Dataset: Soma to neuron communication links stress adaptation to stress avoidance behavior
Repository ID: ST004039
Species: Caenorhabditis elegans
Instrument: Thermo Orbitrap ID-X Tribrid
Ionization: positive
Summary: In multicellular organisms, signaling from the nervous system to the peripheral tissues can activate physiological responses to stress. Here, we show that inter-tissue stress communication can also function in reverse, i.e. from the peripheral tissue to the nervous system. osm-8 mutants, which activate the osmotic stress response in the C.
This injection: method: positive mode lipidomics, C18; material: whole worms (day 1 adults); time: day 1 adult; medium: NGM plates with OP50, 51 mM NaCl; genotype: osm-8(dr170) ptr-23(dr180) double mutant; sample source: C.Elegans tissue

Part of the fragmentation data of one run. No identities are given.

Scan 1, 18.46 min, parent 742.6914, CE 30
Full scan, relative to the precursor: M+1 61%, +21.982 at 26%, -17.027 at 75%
strong (>30%): 113.0600 173.0816

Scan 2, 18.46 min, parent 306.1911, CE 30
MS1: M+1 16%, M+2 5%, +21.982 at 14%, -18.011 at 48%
strong (>30%): 51.1831 55.7841 97.8776 113.0597 124.8178

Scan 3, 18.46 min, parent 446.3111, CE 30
strong (>30%): 88.1117 102.1274
medium (5-30%): 59.0603 111.0796

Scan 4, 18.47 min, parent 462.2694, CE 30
strong (>30%): 59.0605 88.1119 102.1276
medium (5-30%): 69.3967 125.7401

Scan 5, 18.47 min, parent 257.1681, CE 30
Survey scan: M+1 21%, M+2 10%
strong (>30%): 257.1674
medium (5-30%): 51.2913 59.5085 60.8365 65.9845 73.2234 76.7831 121.1709

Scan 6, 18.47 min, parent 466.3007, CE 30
strong (>30%): 74.0968 88.1114 148.0584 223.8500 402.6787

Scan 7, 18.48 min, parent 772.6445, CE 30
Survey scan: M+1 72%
strong (>30%): 88.1120 184.0740
medium (5-30%): 91.9256 94.8986 108.0862 215.9979 306.8855 377.3205

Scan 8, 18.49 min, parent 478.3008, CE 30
strong (>30%): 88.1119

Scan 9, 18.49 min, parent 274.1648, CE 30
strong (>30%): 62.8251 75.6635 75.9768 148.5726 244.6488 261.4287 262.7992

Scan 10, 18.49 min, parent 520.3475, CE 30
strong (>30%): 59.0604 88.1119 102.1276
medium (5-30%): 66.9479 296.2863 301.0377 378.3751

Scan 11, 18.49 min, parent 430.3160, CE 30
strong (>30%): 88.1120
medium (5-30%): 59.0606 83.8531 102.1277 186.3570

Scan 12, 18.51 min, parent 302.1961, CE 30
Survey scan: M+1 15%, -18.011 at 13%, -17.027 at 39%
strong (>30%): 71.0993 88.9756 217.8808 264.2130

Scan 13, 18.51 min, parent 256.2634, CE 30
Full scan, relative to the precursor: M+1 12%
strong (>30%): 256.2630
medium (5-30%): 52.1853 52.8861 59.5511 92.9890 194.0088

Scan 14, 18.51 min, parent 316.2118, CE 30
strong (>30%): 88.1121 148.1203 171.8988 316.2077

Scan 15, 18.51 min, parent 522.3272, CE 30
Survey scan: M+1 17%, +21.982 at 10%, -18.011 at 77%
strong (>30%): 88.1118
medium (5-30%): 96.0348 102.1276 398.8368

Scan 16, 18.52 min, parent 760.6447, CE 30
strong (>30%): 89.0594 132.7754 136.4981 150.3589 184.0733 257.9440

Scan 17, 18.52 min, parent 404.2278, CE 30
strong (>30%): 88.1118
medium (5-30%): 102.1274 271.8721

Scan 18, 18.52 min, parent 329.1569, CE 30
strong (>30%): 54.9219 77.0309 94.8908 252.1346 269.2723

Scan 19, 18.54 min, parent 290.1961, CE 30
strong (>30%): 53.1241 56.7745 58.4978 89.8032 128.5359 169.0865 227.1262

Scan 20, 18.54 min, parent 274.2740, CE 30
strong (>30%): 274.2737
medium (5-30%): 50.4102 60.3137 68.5389 88.6479 96.7920 104.6661 113.0596 193.1226

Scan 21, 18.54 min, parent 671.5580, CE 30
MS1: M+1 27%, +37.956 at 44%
strong (>30%): 671.5627
medium (5-30%): 121.1472 156.0593 314.1304 440.7577

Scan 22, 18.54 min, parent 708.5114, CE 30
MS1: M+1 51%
strong (>30%): 124.2472 318.5173 495.2693 551.3286 607.3942

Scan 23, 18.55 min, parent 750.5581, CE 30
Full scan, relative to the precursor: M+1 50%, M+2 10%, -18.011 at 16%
strong (>30%): 88.1119

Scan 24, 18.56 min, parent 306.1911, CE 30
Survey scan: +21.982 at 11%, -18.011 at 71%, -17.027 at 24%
strong (>30%): 54.7757 113.0591 156.5600 169.5312 184.7675

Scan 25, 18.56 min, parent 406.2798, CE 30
strong (>30%): 59.0602 88.1119 249.8075 307.7603 385.1461
medium (5-30%): 96.8686

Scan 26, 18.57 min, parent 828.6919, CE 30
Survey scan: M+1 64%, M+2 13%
strong (>30%): 184.0729
medium (5-30%): 113.0593
weak (<5%): 557.1959 767.9762

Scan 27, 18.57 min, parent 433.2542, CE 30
strong (>30%): 59.0603 88.1120
medium (5-30%): 88.8767 127.0881

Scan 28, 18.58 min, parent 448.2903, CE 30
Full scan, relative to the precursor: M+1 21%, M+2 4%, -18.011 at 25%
strong (>30%): 88.1118
medium (5-30%): 59.0603 117.9661 226.2069

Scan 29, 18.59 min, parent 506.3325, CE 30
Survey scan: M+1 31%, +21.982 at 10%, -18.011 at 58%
strong (>30%): 88.1118
medium (5-30%): 85.9922 123.0796 247.9164 310.7746

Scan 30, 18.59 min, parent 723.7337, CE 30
strong (>30%): 88.1119
medium (5-30%): 79.1052 114.0704 195.2729

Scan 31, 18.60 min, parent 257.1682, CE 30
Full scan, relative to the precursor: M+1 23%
strong (>30%): 257.1675
medium (5-30%): 74.0012 93.1197 120.9619 132.8429 230.0096

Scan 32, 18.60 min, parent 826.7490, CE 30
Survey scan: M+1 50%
strong (>30%): 88.1119

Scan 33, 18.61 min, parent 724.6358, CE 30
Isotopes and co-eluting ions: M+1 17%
strong (>30%): 88.1121
medium (5-30%): 82.5514 86.6400 122.4543 174.7579 270.4450 405.1326 441.3667

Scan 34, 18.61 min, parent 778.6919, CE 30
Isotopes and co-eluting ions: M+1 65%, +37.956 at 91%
strong (>30%): 102.1277 184.0730
medium (5-30%): 275.2128 350.4299 715.9958

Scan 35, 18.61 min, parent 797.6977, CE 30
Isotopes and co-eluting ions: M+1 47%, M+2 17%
strong (>30%): 184.0739 197.0809
medium (5-30%): 100.9935 201.9960 398.7638 531.8827

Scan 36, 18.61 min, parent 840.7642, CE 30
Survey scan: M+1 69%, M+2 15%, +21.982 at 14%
strong (>30%): 102.1274
medium (5-30%): 134.0541 250.2535 251.2568 660.6597
weak (<5%): 184.0735 197.0810 222.8355 226.0104 252.2603 329.0500

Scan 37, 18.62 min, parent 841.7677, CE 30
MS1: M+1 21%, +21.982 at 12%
strong (>30%): 102.1273
medium (5-30%): 97.5508 250.2545

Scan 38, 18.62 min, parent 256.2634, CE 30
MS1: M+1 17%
strong (>30%): 256.2635
medium (5-30%): 50.4007 51.6241 56.6328 105.9067 182.7280

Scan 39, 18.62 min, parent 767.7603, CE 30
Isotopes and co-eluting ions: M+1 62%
strong (>30%): 102.1277 184.0735 307.9124 353.8888 411.6645 443.1768 593.5089 689.0752

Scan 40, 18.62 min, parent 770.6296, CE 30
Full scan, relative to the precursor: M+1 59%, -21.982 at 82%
strong (>30%): 111.0436 154.9845 184.0725 244.8570 446.4269 555.7017

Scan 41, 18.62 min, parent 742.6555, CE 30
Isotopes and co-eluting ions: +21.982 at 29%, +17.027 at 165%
strong (>30%): 108.3537 126.0835 177.8488 345.5815 466.5572

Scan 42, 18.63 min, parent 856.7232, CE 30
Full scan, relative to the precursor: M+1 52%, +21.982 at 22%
strong (>30%): 184.0731 250.2525 251.2551
medium (5-30%): 238.2531 239.2578 245.2507 268.2660 658.6519 659.6552 677.6586 719.1336

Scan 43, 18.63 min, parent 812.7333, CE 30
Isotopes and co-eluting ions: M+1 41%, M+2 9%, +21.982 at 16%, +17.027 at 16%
strong (>30%): 184.0744 197.0812 476.6641

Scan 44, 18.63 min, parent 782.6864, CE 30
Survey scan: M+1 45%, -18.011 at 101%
strong (>30%): 141.0214 184.0733 421.2716 481.7728

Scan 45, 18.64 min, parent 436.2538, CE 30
strong (>30%): 149.0231
medium (5-30%): 57.0696 71.0855 167.0343

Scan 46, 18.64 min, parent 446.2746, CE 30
strong (>30%): 88.1117 102.1279
medium (5-30%): 148.9951

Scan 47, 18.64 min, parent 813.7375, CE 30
strong (>30%): 197.0808
medium (5-30%): 95.0851 184.0737 426.2543 461.3069

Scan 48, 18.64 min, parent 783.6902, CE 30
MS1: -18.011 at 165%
strong (>30%): 92.5785 112.6579 184.0736

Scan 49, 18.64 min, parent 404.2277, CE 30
strong (>30%): 88.1117 102.1275
medium (5-30%): 75.1446 81.4266 100.7925 102.3848 107.7634 321.5610

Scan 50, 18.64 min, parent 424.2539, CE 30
strong (>30%): 59.0888 192.9651 207.9450 239.1500 319.7716

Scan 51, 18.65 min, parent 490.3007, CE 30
strong (>30%): 65.4895 88.1119 136.8571
medium (5-30%): 70.3475 75.7039

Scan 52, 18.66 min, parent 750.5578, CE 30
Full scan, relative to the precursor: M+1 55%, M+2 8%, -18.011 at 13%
strong (>30%): 88.1119
weak (<5%): 107.9579 190.2439 236.8744

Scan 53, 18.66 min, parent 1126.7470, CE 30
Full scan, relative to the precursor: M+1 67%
strong (>30%): 119.0854
medium (5-30%): 133.0645 375.2597 485.0343 517.3479 1003.1768

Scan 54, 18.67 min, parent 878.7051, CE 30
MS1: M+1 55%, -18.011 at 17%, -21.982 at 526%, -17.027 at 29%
strong (>30%): 878.7037
medium (5-30%): 184.0740
weak (<5%): 140.1468 146.9787 453.4249

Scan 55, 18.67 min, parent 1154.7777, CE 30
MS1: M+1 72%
strong (>30%): 120.0887 133.0650 198.9621 352.3833 518.3505 688.9623

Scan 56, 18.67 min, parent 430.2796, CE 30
strong (>30%): 88.1118
medium (5-30%): 71.8251 78.8080 102.1278 104.5239 124.2037 147.6940 175.6876 203.0645

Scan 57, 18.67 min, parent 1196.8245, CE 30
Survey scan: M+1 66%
strong (>30%): 155.2638 352.0925

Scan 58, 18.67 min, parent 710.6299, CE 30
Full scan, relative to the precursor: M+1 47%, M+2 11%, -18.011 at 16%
strong (>30%): 95.0857 128.0891 422.3359 681.1966

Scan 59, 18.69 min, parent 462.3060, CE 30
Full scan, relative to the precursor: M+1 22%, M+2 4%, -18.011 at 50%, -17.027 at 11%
strong (>30%): 88.1121 102.1273
medium (5-30%): 69.0948 378.6859

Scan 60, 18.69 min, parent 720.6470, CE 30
strong (>30%): 720.6508
medium (5-30%): 91.9975 95.0848 121.1015 283.2276 491.4110 601.9833

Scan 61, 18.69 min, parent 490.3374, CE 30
strong (>30%): 88.1118
medium (5-30%): 58.2222 59.0603 409.9343

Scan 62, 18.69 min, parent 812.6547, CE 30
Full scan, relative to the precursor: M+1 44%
strong (>30%): 109.6374 123.4056 184.0731 263.9447

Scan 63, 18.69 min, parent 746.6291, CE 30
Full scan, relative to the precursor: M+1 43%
strong (>30%): 89.0597 108.8576 133.0859 184.0744 508.4522 517.4171
